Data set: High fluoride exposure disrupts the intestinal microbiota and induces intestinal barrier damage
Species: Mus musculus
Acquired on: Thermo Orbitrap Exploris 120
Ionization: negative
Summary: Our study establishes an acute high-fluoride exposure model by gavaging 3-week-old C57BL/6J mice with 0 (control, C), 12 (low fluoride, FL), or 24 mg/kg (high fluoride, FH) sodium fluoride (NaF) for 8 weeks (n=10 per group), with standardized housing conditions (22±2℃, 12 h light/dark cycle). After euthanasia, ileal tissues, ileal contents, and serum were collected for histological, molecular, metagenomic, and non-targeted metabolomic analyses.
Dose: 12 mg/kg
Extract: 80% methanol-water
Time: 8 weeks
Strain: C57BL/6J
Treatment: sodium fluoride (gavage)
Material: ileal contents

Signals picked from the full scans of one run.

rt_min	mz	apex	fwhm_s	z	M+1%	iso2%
7.47	115.9204	4.4e6	6	1	14	-
7.47	134.8943	4.0e6	5	-	-	-
7.48	290.8530	1.1e7	6	1	14	-
7.48	316.7778	9.6e6	3	1	30	14
7.48	200.8584	5.9e6	3	-	-	-
7.48	199.8506	4.3e6	3	1	21	6
7.48	346.5786	3.5e6	4	2	44	-
7.48	116.9282	1.2e8	4	-	-	-
7.48	117.9284	1.3e7	5	1	8	1
7.48	216.8533	1.2e7	3	-	-	-
7.48	114.9338	5.7e6	4	-	-	-
7.48	118.9266	3.3e6	4	1	5	-
7.52	294.6007	4.8e6	4	2	30	-
7.52	288.6189	8.5e6	10	-	-	-
7.53	295.6085	1.2e7	5	2	27	-
7.54	296.6161	1.2e8	8	2	30	-
7.54	297.6149	1.1e7	6	2	31	-
7.54	207.9937	1.1e7	5	2	18	-
7.55	594.2401	9.1e6	6	1	32	12
7.55	336.8579	3.4e6	13	-	-	-
7.56	190.9280	9.9e6	17	-	-	-
7.56	146.9383	4.6e6	12	-	-	-
